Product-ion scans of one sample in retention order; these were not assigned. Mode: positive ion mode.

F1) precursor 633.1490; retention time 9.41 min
**above 30% of base peak** 411.0695,541.1530,615.1108,617.0775
**10-30%** 335.3042,336.2766,358.1936,374.1520,467.1959,559.0817
**below 10%** 220.2099,318.2808,319.2875,320.2575,334.3156,337.1281,356.1240,357.1069,359.2156,360.1044,373.1222,448.0621,473.3606,491.4482,588.0467,598.1082,614.2677,616.1879

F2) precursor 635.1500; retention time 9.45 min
**above 30% of base peak** 635.1479
**below 10%** 66.8864,67.9007,75.9535,136.0329,140.1261,146.0293,161.8316,213.0947,219.9027,233.1521,252.7754,273.3039,325.1331,334.7568,337.2343,393.1022,415.8060,429.0286,433.3976,518.7396,556.6129,578.3405,629.9110

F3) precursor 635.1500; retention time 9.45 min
**above 30% of base peak** 519.3464,617.1575,619.0850
**10-30%** 320.1952,321.2610,413.1532,449.3077,504.4373,505.3700,518.3495,543.2733
**below 10%** 319.2636,337.3137,411.0785,448.3971,469.0759,487.0232,491.2455,492.4687,493.3482,506.4646,507.2676,520.1575,521.4368,542.2106,561.2198,574.5118,618.0919

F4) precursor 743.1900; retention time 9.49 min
**above 30% of base peak** 281.1202,505.1681,534.9250,639.1511,654.9280,711.2600
**10-30%** 283.0523,341.0231,343.1293,401.0449,461.1043,503.2080,551.0001,625.0552,726.9219
**below 10%** 282.0232,325.0337,354.9252,357.0709,416.1646,429.2818,431.0869,504.1801,521.2839,594.3855,653.2749,725.2651,735.4860

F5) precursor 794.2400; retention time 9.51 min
**above 30% of base peak** 281.0089,282.0114,283.0112,342.9883,357.0345,431.0606,433.0650,505.1092,506.1106,507.0584,745.0133,759.0808
**10-30%** 284.0170,285.0015,340.9778,341.9995,343.9943,355.0663,358.0234,371.0901,373.0466,429.0965,430.0789,432.0668,447.1379,449.0749,503.0718,504.1199

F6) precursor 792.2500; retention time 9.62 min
**above 30% of base peak** 774.8549,775.8548,776.8530
**10-30%** 790.7078
**below 10%** 308.3177,344.3775,353.4332,379.8205,438.2516,439.4862,499.7921,526.0651,537.4422,576.8940,670.9502,775.0159

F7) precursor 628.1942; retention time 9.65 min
**above 30% of base peak** 355.0282,371.0374,445.0515
**10-30%** 222.9853,266.9589,429.0786,592.9530
**below 10%** 190.9647,207.0009,225.0509,251.0227,281.0211,285.0384,297.1359,341.0724,478.0341,524.1194,539.8825,577.1595,579.2325,581.9277,596.0413,597.9403,610.3304,611.2698,611.9209,612.8506,613.8507

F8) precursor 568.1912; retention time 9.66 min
**above 30% of base peak** 91.0570,237.0789,299.0610
**10-30%** 167.0551,223.0634,225.0428,268.9791,281.0516,285.0086,303.0204,344.9767,355.0690,359.0286
**below 10%** 73.0467,149.0452,161.9005,166.9069,184.8890,189.8486,227.0224,258.9493,340.7838,362.0264,406.8480,458.3794,483.5549,512.7773,521.0277

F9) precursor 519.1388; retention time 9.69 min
**above 30% of base peak** 167.0550,299.0610
**10-30%** 91.0571,239.0944,267.0016,299.1418,322.9655,344.9759,359.0270,451.5097
**below 10%** 116.9635,118.9755,120.8674,186.1654,197.1091,283.7117,321.8977,359.7295,398.9583,498.5818,510.5863

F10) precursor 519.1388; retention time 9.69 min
**above 30% of base peak** 132.0051,132.9850,138.0755,140.9254,146.0333,154.9787,158.0990,164.2125,190.9781,204.7931,243.9393,257.1199,263.8549,265.9663,271.2498,275.0916,279.9667,299.0607,311.1714,362.9599,364.3900,402.2852,407.0011
**10-30%** 185.0206

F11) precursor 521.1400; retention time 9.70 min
**above 30% of base peak** 281.0058,282.1823,283.0387,505.0389
**10-30%** 417.0033
**below 10%** 221.0913,222.1433,223.0208,264.2946,265.1796,266.9913,268.2636,299.0582,300.1285,301.0045,340.9893,342.0983,342.9807,415.0347,416.0539,422.4176,502.4967,503.7645

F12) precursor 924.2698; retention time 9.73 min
**above 30% of base peak** 91.0570,167.0554,225.0426,268.9782,285.0092,299.0612,303.0201,355.0693,359.0278
**10-30%** 73.0466,149.0450,223.0640,227.0219,281.0504,286.9886,342.9973
**below 10%** 94.0944,160.9563,239.0951,260.0356,266.9981,275.7342,283.0303,341.0178,344.9762,349.6934,681.0043,689.4428

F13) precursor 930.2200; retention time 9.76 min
**above 30% of base peak** 707.1312,708.1318
**10-30%** 542.0676,633.1179,634.1604,914.2257
**below 10%** 356.0552,357.0355,359.0563,431.1175,432.0502,433.0004,468.1207,541.1820,559.0841,560.2550,615.0895,616.1244,709.1254,764.2750,782.2089,855.7086,856.3248,894.5524,895.1973,911.5620,912.4084,913.5990

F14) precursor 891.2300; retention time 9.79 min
**above 30% of base peak** 429.0134,429.9923,431.1331,801.0903,859.0303
**10-30%** 340.9823,343.0160,355.0444,356.1166,594.9126,609.0249,651.1839,668.8942,729.0485,802.9666,874.0470,874.8977
**below 10%** 280.9982,341.8104,357.0448,427.7532,433.1081,517.1203,655.0015,682.9538,743.0140,860.6578,873.0333

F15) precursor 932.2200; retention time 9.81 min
**above 30% of base peak** 708.2120,709.1571,710.1346,900.1007,916.2274
**10-30%** 544.1250,635.1260,636.1025,914.1678
**below 10%** 429.1954,541.2061,542.0929,543.1184,562.1562,616.0887,617.1460,618.1552,634.1046,666.5326,691.3241,707.1240,783.7288,840.2623,842.1636,858.1707,882.7980,897.4910,915.0961

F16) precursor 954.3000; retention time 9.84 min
**above 30% of base peak** 341.0100,354.9705,357.0540,371.1246,429.0746,430.1001,431.0365
**10-30%** 280.9761,324.9604,342.0244,343.0177,356.0834,372.1044,373.0648,445.0760,447.0984,801.0333,819.0782,891.3137,921.9504,935.9987
**below 10%** 267.0515,325.9058,503.2231,505.1822,849.8241,890.5507,937.9558

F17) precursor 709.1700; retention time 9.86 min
**above 30% of base peak** 709.1671
**below 10%** 68.9225,78.8974,125.0384,160.8783,164.8485,188.0387,199.0523,199.8776,237.8187,242.2449,262.8567,263.7676,315.7615,343.8552,345.6684,375.0489,376.3628,379.7721,412.3356,425.1236,436.0671,455.0730,456.9810,514.7411,569.8350,608.6266,707.1652

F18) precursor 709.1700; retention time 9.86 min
**above 30% of base peak** 487.1225,691.1578,693.1448
**10-30%** 485.1121,486.1454,542.2508,543.2377,617.1904,635.1655
**below 10%** 254.1522,358.1348,373.8682,411.1211,412.1133,413.1111,432.2283,434.2225,435.2755,436.1174,449.8383,467.0612,468.1752,469.0796,541.2294,559.0738,621.2208,665.7736,691.9880

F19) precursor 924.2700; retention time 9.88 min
**above 30% of base peak** 91.0571,225.0430,285.0096,299.0617,303.0202,355.0699,359.0282
**10-30%** 114.0734,149.0448,167.0553,223.0638,268.9781,281.0512,283.0308,342.9981,373.0797
**below 10%** 73.0467,145.1102,183.0819,227.0229,239.0951,250.9614,281.8674,286.9890,315.9900,324.9868,528.1369,811.9566

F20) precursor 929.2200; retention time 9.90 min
**above 30% of base peak** 707.1447
**10-30%** 358.0352,430.9936,432.0377,541.0586,633.1078,911.1750,913.1741
**below 10%** 341.0526,342.0597,343.1150,344.0393,355.0466,356.1289,357.0444,373.0473,429.1551,430.0798,433.0746,434.1067,467.1434,559.1142,615.0819,708.3854,855.2633,892.6831,893.5906,894.2271

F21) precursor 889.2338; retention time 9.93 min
**above 30% of base peak** 429.0594,871.0386
**10-30%** 340.9754,355.0962,857.0800
**below 10%** 266.9872,324.9850,327.1943,359.1024,410.8209,442.9009,445.3818,464.3224,501.0363,516.8773,517.4880,558.9262,574.9564,648.9506,665.1543,702.5376,723.1195,727.0076,811.7737,824.6777,844.7582,858.6555,872.8348

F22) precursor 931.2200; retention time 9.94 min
**above 30% of base peak** 931.2241
**below 10%** 70.0249,76.0110,79.9395,93.8721,100.8716,103.0846,116.8946,135.1248,135.9653,141.1624,160.0950,172.1628,188.0918,196.0156,231.1926,259.9263,321.9688,384.3942,442.6811,487.0470,517.3077,519.5081,528.6489,542.1202,833.9366,910.4694,910.8652

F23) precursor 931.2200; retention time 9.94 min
**above 30% of base peak** 707.1669,708.1692,709.1679,710.1641,915.1749,916.1756,918.1919
**10-30%** 266.2885,302.9918,320.1028,360.0675,370.3991,412.3961,543.1199,630.6547,634.1535,635.1514,721.1484,825.5484,857.2061,919.1985,926.2434

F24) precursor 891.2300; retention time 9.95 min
**above 30% of base peak** 800.9690,873.0350
**below 10%** 341.0580,355.0587,357.0675,401.0310,429.1765,430.1541,431.0847,445.0531,460.9650,474.9738,519.1387,534.9537,595.0143,608.9564,651.0706,667.0345,668.9481,682.8636,697.0462,712.9968,714.8538,802.9150,859.1010,860.5244,873.7520,874.9166

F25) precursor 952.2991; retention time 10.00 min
**above 30% of base peak** 340.9914,355.0163,429.0419,861.9912,920.0945
**10-30%** 325.0268,371.0775,445.0483,744.0261,863.9349,934.0582,936.1627
**below 10%** 266.9977,281.0133,326.9887,415.1392,503.0822,519.0137,670.0275,743.1097,861.2063,862.6722,889.2764,904.0128,921.1539,921.8779,935.4518,936.8955

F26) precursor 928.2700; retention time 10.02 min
**above 30% of base peak** 340.9827,342.9844,355.0825,356.0894,357.0583,429.0388,430.0609,431.0477,432.0195,432.9990,892.5477,893.2694
**10-30%** 269.0589,280.9847,326.9976,342.0396,344.0102,358.0928,371.0720,372.0955,372.9673,374.0613,446.1263,447.2189,448.1268
**below 10%** 282.9806,449.0590,911.8625

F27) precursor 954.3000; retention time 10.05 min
**above 30% of base peak** 340.9481,354.9921,429.0314,431.0090,728.9463,729.8853,745.9332,801.0535,819.0559,833.9371,849.8436,864.0114,865.9470,891.1240,922.0291,923.6188,936.0414,937.9161
**10-30%** 342.9923,355.9789,357.0671,430.0901,744.9355,770.9663,803.9666,818.0995,848.9139,863.1724

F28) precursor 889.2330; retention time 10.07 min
**above 30% of base peak** 429.0704,799.0190,856.9834,858.8300,871.0259,872.9442
**10-30%** 341.0644,355.0673,831.9324,840.0883,859.8262,860.9204,865.7189,873.7460
**below 10%** 577.2295,651.1158,667.0000,723.1243,736.1447,741.1903,783.3701,794.0724,853.1049,854.4110,857.6356,866.6814,867.8573,871.8418

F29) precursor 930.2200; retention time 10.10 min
**above 30% of base peak** 633.2040,634.1720,708.1456,914.1112,914.8911
**10-30%** 328.9710,357.0791,359.0775,430.9964,432.0630,433.1418,542.0398,635.1736,707.1514,745.0690,805.1151,840.0609,892.8416,894.4281,895.1420,897.8759,912.0005
**below 10%** 342.9786,344.0797,434.1131,541.1326,880.9939,899.8230

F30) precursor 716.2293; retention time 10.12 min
**above 30% of base peak** 340.9677,355.0280,369.0407,385.0528,429.0252,443.0701,445.0593,459.0482
**10-30%** 267.0165,280.9872,371.0345,681.1685
**below 10%** 206.9500,223.0797,237.0794,295.0001,297.0712,311.1354,324.9952,442.0985,517.1234,519.1135,533.1580,611.9941,665.0930,667.1443,680.5085,698.7410

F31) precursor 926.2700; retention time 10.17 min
**above 30% of base peak** 340.9688,343.0737,355.0035,356.0723,357.0711,429.0513,430.0691,431.0529,890.8523,909.9100
**10-30%** 281.0438,325.0103,327.0087,341.9392,371.0656,373.1373,445.2416,447.1100,503.0942,505.1355,521.1184,806.0376,821.9326,837.8251,878.0713,893.9701,910.8372
**below 10%** 446.1312

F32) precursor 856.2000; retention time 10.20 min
**above 30% of base peak** 357.0112,358.0896,359.0383,633.1926,634.1033,820.8124,838.0455,840.0586,840.8879
**10-30%** 282.9802,343.1194,344.0389,355.0078,356.0141,360.1204,373.0741,374.0874,375.0577,433.1060,447.2187,449.2146,507.1038,542.0307,560.2095,690.4609,708.1467,773.0408,789.0896

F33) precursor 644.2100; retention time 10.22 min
**above 30% of base peak** 355.0472,356.0590,357.0372,373.0544,594.9545
**10-30%** 371.0491,372.0732,431.0435,447.0716,609.0583
**below 10%** 206.9767,209.0360,223.0175,224.9865,266.9707,267.9859,268.9611,281.0278,283.0156,341.0047,342.0050,343.0060,429.0538,430.0526,445.0620,446.1098,578.4869,579.1016

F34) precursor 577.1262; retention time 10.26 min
**above 30% of base peak** 221.0068,280.9993,355.0248,414.9890
**10-30%** 266.9479,489.0039
**below 10%** 206.9530,248.9618,250.9523,264.9781,284.9146,295.1028,298.9211,326.9113,341.0036,400.9478,418.3387,419.3460,448.4414,449.4196

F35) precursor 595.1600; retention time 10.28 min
**above 30% of base peak** 91.0570,285.0096,344.9763
**10-30%** 66.9192,79.0847,96.9443,124.0376,132.9971,156.8480,206.0675,259.8938,260.0984,308.7650,322.0477,366.1029,369.2650,383.3079,409.0761,482.2801,485.7900

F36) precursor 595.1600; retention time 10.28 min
**above 30% of base peak** 344.9765,578.9053,579.9055
**10-30%** 345.9768
**below 10%** 150.1177,150.1228,158.0326,160.1104,166.8337,181.0095,203.1045,204.8607,244.7793,248.7248,273.2490,283.3156,326.9645,330.8538,406.6645,407.2739,409.8354,471.8658,482.2820,510.9260,574.0511

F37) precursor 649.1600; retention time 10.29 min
**above 30% of base peak** 649.1641
**below 10%** 67.0574,68.0782,68.9821,87.1040,92.9640,93.0621,106.0381,106.9388,129.1258,131.8933,132.8938,152.0206,159.0677,247.1150,256.0325,265.7256,408.3940,440.7744,453.8636,550.3170,572.1956

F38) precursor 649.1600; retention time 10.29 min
**above 30% of base peak** 427.0615,500.9383,617.1566,633.0327
**10-30%** 353.0538,358.1010,359.0774,360.0592,361.1483,376.1075,560.8180,600.0469,614.1191
**below 10%** 269.1412,357.0300,374.1282,375.1164,382.8289,425.1282,426.3130,427.8518,450.1467,487.2370,543.2404,584.2129,605.8145,634.0408,634.8164

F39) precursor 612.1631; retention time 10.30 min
**above 30% of base peak** 223.0634,225.0431,299.0621,355.0698
**10-30%** 91.0572,227.0235,281.0500,285.0104
**below 10%** 57.0616,58.0292,63.9035,64.9709,66.0428,68.0554,95.9780,96.9775,106.8982,114.8998,127.1194,187.0102,228.9550,253.1389,399.6548,515.3882,534.5029

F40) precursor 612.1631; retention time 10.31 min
**above 30% of base peak** 299.0619,355.0699
**10-30%** 281.0505,283.0304,297.0827,371.1011,595.1358
**below 10%** 180.8406,186.8943,212.1759,223.0638,257.1189,265.0201,266.9991,268.9786,285.0096,358.8846,364.1531,373.0807,475.0060,533.4335,553.4890,581.9221,582.9206

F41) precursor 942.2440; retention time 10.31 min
**above 30% of base peak** 355.0226,400.9539,414.9774,637.0248,653.0148,875.0227
**10-30%** 324.8910,326.8938,340.9656,357.0318,371.0882,429.0794,431.0229,445.0512,460.8791,474.9523,488.9969,505.0970,519.1287,549.0017,563.0089,579.0584,593.0800,727.0511,758.9113,805.9178,889.1324,909.9340

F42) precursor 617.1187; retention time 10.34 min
**above 30% of base peak** 282.0430,283.0677,284.0688,284.9928,356.0565,357.0426,358.0501,359.0281,360.0951,600.0858
**10-30%** 268.0258,269.0705,281.0713,286.0760,297.0513,298.1136,299.1091,300.0387,301.0943,302.1127,373.0331,374.1091,375.2025,376.0276,599.3848,601.0237
**below 10%** 267.0003,598.2983

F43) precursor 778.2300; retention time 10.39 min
**above 30% of base peak** 281.0165,282.0033,282.9963,355.0169,357.0376,373.0588,429.0517,431.0660,503.0272,504.1225,505.0711
**10-30%** 266.9508,341.0042,341.9837,343.0027,356.0481,371.0791,372.0681,430.0688,445.0922,446.1655,447.1036,521.1446,742.4542,743.1812
**below 10%** 268.9442,297.0831,326.9613

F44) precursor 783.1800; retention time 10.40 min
**above 30% of base peak** 783.1855
**10-30%** 781.1865
**below 10%** 50.9248,68.9733,102.0600,117.0364,121.8840,152.0191,168.9000,183.9635,212.9840,228.2015,245.2020,249.2234,289.1155,300.8873,303.8732,322.7424,372.3157,381.7907,387.6591,412.7733,466.2999,470.6986,472.4294,588.7150,640.6110,774.5507

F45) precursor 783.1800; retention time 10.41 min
**above 30% of base peak** 559.2384,560.1290,561.1036,765.1667,767.1285
**10-30%** 487.1956,541.1980,542.1643,543.1598,617.2113
**below 10%** 344.0742,359.0121,411.2090,433.0977,434.0559,449.0679,467.0999,468.1892,469.0691,486.1157,507.1237,508.2109,616.1907,635.1511,691.1641,707.2406,709.1624,748.1600

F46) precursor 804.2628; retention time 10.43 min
**above 30% of base peak** 281.0156,340.9747,355.0105,371.0388,429.0536,445.0670,503.0327
**10-30%** 266.9472,297.1312,324.9402,414.9921,519.0159
**below 10%** 248.9981,250.8936,264.9586,281.9869,283.0162,299.0066,326.9100,359.0724,388.9018,504.1734,505.1392,506.1505,541.2003,542.0508,740.2712,741.0566

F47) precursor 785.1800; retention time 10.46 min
**above 30% of base peak** 545.0845,561.1256,562.1001,563.0776,767.2404,769.1826
**10-30%** 281.0975,461.3001,489.2060,503.9670,543.3031,544.1864,560.1204,619.1996,623.0211,711.0189
**below 10%** 301.9294,318.2985,430.0960,469.1208,471.3113,487.1192,534.9207,606.6158,609.1436,617.2152,711.8253,766.4390

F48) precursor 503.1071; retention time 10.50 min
**above 30% of base peak** 299.0615,415.0364
**10-30%** 281.0505,359.0282
**below 10%** 221.0841,239.0948,263.2559,264.2697,266.9983,283.0304,341.0177,344.9761

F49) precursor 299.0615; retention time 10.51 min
**above 30% of base peak** 283.0398
**10-30%** 255.0284,257.1879,268.9365,282.2445
**below 10%** 100.0507,195.1881,199.1616,204.1786,209.0801,210.9847,213.1617,239.1769,243.3076,253.1089,258.1349,264.3327,267.1543,270.0966,271.0907,273.0801,281.2729

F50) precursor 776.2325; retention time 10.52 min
**above 30% of base peak** 299.0614,355.0697,359.0281,371.1007,429.0885,445.1198,503.1071
**10-30%** 268.9780,281.0505,283.0300,285.0092,297.0821,415.0355,519.1379,741.1951
**below 10%** 264.2476,265.9538,266.9983,276.2819,293.1193,302.2865,324.9860,400.8264,429.0631,533.6003,540.9175,575.0223,670.6367

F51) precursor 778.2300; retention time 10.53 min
**above 30% of base peak** 280.9976,282.9896,355.0290,357.0432,371.0486,429.0206,431.0465,503.0515,504.1157,505.0708,742.9823
**10-30%** 266.9381,282.0056,340.9616,341.9579,342.9968,356.0196,372.0635,373.0585,430.0519,445.0187,446.0768,447.0570,519.0697,521.1047
**below 10%** 268.9277,327.0043,417.0817

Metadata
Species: Cyanobacteria
MS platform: LTQ Orbitrap Elite
Preparation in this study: LTQ Orbitrap Elite, high-resolution Orbitrap readout; targeted and DDA MS2 and MS3 with HCD and CID fragmentation.
Material: toronamide
Run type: standard
Method: MS2 CID and HCD
Dataset: Toronamide high-resolution MS2 and MS3
Accession: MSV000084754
